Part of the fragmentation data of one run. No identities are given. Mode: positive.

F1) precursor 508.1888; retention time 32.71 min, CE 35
# peak_mz  Abund
149.102  13.1
166.803  7.2
207.112  4.6
223.090  28.5
281.168  5.4
297.030  28.9
309.323  2.6
371.098  87.8
372.680  2.5
427.267  7.0
444.523  27.1
445.135  100.0
461.914  40.8
462.739  74.1
469.766  4.0
471.945  3.0
475.994  3.4
489.676  3.5

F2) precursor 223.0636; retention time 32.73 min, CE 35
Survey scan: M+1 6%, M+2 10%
# peak_mz  Abund
183.010  3.5
207.106  100.0
208.126  19.1
209.060  9.3

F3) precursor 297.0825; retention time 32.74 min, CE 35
# peak_mz  Abund
281.101  100.0

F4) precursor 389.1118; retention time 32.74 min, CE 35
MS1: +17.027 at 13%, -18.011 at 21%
# peak_mz  Abund
132.996  3.0
149.083  11.6
167.006  8.1
223.077  9.5
281.182  5.3
296.956  100.0
325.216  7.8
326.133  5.7
335.164  2.6
343.243  4.5
347.963  5.3
371.029  22.1

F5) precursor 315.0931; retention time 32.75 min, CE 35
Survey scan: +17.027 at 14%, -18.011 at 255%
# peak_mz  Abund
177.220  6.7
192.179  3.8
217.170  3.5
219.106  4.2
243.277  5.0
253.213  4.0
268.995  7.4
270.201  8.5
271.163  5.2
272.925  5.5
273.930  21.7
279.003  8.2
287.146  5.8
292.135  4.4
294.004  6.5
296.953  100.0
300.114  6.0
303.016  11.1

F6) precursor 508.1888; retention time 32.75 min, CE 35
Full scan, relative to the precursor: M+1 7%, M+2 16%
# peak_mz  Abund
149.107  8.3
166.891  11.9
207.189  2.1
223.033  15.0
225.178  2.2
281.246  6.3
296.933  26.2
371.037  48.4
427.497  2.1
428.973  2.9
444.937  100.0
461.654  9.4
462.660  70.3
466.717  5.8
489.651  2.8
490.291  2.1

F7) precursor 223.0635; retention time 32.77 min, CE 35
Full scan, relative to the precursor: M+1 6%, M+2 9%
# peak_mz  Abund
183.037  4.4
207.102  100.0
208.148  19.1
209.067  8.9

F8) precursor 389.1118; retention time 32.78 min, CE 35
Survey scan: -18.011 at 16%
# peak_mz  Abund
133.023  3.1
149.094  11.2
166.854  9.4
223.152  3.9
281.159  6.2
296.991  100.0
325.193  5.6
326.027  2.1
342.970  7.6
347.827  3.9
370.972  21.6
372.168  2.2

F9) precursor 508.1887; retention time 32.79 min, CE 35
# peak_mz  Abund
149.170  11.5
166.961  10.1
207.191  2.7
223.198  18.2
281.125  5.2
297.019  42.2
303.160  2.2
368.421  3.4
371.009  75.2
427.070  2.9
429.336  2.6
444.442  14.0
445.068  100.0
462.001  36.9
462.703  53.6
466.855  8.9
489.352  9.8

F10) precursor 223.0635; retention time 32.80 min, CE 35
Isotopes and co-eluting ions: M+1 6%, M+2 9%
# peak_mz  Abund
183.049  18.2
208.111  100.0
210.121  9.7

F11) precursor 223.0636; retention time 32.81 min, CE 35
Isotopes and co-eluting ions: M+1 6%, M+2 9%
# peak_mz  Abund
182.999  3.5
207.088  100.0
208.082  19.8
209.008  9.7
210.085  2.2

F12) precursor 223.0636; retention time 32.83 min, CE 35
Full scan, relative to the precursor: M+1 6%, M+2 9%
# peak_mz  Abund
183.029  20.4
207.201  6.9
208.085  100.0
210.036  9.0

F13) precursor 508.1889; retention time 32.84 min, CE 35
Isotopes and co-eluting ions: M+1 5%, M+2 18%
# peak_mz  Abund
149.160  10.3
166.889  7.1
207.111  4.1
223.164  16.8
280.999  4.0
297.077  20.8
371.016  57.6
429.431  2.2
444.286  4.3
445.056  100.0
461.881  23.2
462.744  55.0
466.803  2.4
472.389  3.8
490.050  6.3
493.039  4.0

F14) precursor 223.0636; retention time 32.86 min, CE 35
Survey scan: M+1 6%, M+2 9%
# peak_mz  Abund
183.050  3.7
207.066  100.0
208.050  20.9
209.116  8.9

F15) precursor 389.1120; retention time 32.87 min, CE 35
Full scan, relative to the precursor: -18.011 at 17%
# peak_mz  Abund
133.098  2.5
166.977  10.2
223.049  7.4
281.189  6.8
297.014  100.0
307.325  3.5
325.192  4.8
326.159  3.6
343.106  9.7
347.759  4.6
352.986  3.2
370.918  18.9

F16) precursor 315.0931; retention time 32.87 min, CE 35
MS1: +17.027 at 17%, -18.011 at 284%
# peak_mz  Abund
128.161  2.2
188.096  3.2
208.124  2.8
223.202  5.7
225.077  2.1
250.884  2.2
252.233  2.8
269.237  21.2
270.253  10.8
274.164  11.9
279.050  2.9
284.072  4.6
291.000  2.9
291.801  4.4
296.987  100.0
297.876  10.4
298.859  3.6
305.917  4.3

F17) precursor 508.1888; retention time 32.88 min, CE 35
# peak_mz  Abund
149.095  9.7
167.066  6.8
207.076  4.1
223.140  14.6
297.070  24.0
371.090  53.1
396.083  4.9
428.801  2.7
434.341  3.8
445.035  100.0
446.738  2.3
460.800  2.6
461.854  8.2
467.752  3.6
487.902  2.7
489.545  5.8
490.339  4.2

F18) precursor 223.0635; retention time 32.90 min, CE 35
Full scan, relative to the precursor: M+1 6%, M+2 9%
# peak_mz  Abund
183.085  3.9
207.073  100.0
208.129  20.0
209.085  9.2

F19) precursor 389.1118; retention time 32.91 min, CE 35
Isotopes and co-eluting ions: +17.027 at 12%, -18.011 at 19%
# peak_mz  Abund
132.970  2.4
149.104  10.3
223.153  10.9
297.065  100.0
325.094  4.5
342.963  3.8
352.939  2.2
354.079  2.2
371.086  16.6

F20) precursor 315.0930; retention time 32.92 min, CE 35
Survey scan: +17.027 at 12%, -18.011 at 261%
# peak_mz  Abund
177.149  14.1
223.139  16.7
250.951  8.0
252.266  9.6
260.783  3.9
269.218  23.8
270.266  14.2
273.242  14.9
273.888  37.4
279.176  11.4
287.002  5.9
292.023  5.9
294.102  3.4
297.051  100.0
297.707  5.4
298.888  5.9
305.686  3.3
306.313  3.7

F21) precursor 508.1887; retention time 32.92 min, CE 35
# peak_mz  Abund
149.149  13.7
207.138  3.2
223.137  25.2
235.165  2.3
281.112  6.1
291.782  2.8
297.009  34.3
371.098  66.9
445.073  100.0
461.095  2.3
462.266  30.2
462.923  48.6
466.775  6.3
485.562  3.2
489.824  3.5

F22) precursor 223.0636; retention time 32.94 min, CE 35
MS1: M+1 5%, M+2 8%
# peak_mz  Abund
183.023  4.1
207.102  100.0
208.047  20.3
209.044  9.2

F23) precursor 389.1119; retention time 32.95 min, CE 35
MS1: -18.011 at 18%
# peak_mz  Abund
133.001  3.2
149.002  7.8
166.971  8.8
223.001  8.1
281.137  5.2
296.912  100.0
325.172  8.2
327.354  3.0
343.260  2.5
347.982  4.9
353.212  2.2
371.068  19.2

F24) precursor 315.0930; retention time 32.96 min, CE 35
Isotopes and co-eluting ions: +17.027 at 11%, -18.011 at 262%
# peak_mz  Abund
212.933  5.1
223.059  18.2
237.298  2.2
245.180  3.5
269.017  7.4
270.239  18.2
273.999  17.9
279.136  16.8
282.880  2.5
286.794  2.7
297.007  100.0
299.014  9.4
305.900  2.3

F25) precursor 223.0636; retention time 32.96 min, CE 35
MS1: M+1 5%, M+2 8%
# peak_mz  Abund
182.985  19.3
207.098  6.3
208.120  100.0
210.005  9.1

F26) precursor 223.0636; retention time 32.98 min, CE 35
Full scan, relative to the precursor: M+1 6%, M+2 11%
# peak_mz  Abund
183.005  4.1
207.084  100.0
208.062  19.5
209.081  9.1

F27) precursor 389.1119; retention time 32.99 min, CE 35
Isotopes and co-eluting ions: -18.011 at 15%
# peak_mz  Abund
132.979  2.9
149.108  10.1
166.801  9.0
223.180  4.1
281.084  3.2
296.945  100.0
325.064  4.4
326.218  2.4
343.306  2.4
347.842  2.0
371.151  15.2

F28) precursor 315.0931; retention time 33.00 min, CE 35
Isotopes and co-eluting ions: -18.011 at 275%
# peak_mz  Abund
151.072  2.1
197.149  2.8
222.951  4.4
243.194  3.5
251.307  3.1
269.160  3.7
270.069  6.4
272.129  4.3
274.139  19.3
279.040  5.4
284.830  6.0
291.992  7.8
297.022  100.0
298.869  3.7
306.144  3.7

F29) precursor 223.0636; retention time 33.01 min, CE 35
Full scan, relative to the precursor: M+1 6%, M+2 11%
# peak_mz  Abund
182.981  17.6
207.230  7.9
208.082  100.0
210.009  8.6

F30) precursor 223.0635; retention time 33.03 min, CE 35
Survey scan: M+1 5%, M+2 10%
# peak_mz  Abund
183.138  3.1
207.124  100.0
208.132  16.2
209.046  7.1

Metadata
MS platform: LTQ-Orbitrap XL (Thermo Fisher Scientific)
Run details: a blank or control run
Project: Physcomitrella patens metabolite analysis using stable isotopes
